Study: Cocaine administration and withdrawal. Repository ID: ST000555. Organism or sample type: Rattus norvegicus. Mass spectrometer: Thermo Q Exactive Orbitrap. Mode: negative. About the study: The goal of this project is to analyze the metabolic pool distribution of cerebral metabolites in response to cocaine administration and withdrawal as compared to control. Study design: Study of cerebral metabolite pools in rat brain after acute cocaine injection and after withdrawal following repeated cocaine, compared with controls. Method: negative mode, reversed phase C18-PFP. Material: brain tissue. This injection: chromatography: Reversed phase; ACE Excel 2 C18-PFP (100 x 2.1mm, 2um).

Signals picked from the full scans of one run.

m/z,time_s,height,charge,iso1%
918.3,300,6.4e3,-,-
464.4,300,2.8e4,1,45
343.3,300,1.3e4,-,-
894.7,300,9.3e3,1,72
368.3,300,6.0e3,-,-
976.1,300,5.1e3,-,-
488.3,300,5.0e3,-,-
570.5,300,4.9e3,-,-
313.3,301,1.7e4,-,-
619.0,301,1.5e4,1,37
575.1,301,1.2e4,-,-
839.7,301,8.1e3,1,61
859.6,301,7.8e3,-,-
596.3,301,6.7e3,-,-
504.5,301,6.2e3,-,-
538.4,301,5.6e3,-,-
861.7,301,5.2e3,-,-
950.4,301,5.2e3,-,-
852.3,301,4.9e3,-,-
700.3,301,4.9e3,-,-
292.2,301,3.0e4,-,-
257.2,301,2.9e4,1,23
596.9,301,2.2e4,1,24
943.6,301,2.0e4,1,72
539.0,301,1.9e4,-,-
453.2,301,1.7e4,-,-
239.2,301,1.7e4,-,-
429.3,301,1.3e4,-,-
505.3,301,1.2e4,-,-
904.4,301,1.1e4,-,-
217.2,301,1.1e4,-,-
552.8,301,1.0e4,-,-
921.3,301,1.0e4,1,90
490.3,301,1.0e4,-,-
557.1,301,9.5e3,-,-
445.3,301,9.5e3,-,-
473.2,301,6.5e3,-,-
601.2,301,6.5e3,-,-
896.6,301,6.3e3,-,-
817.4,301,6.0e3,-,-
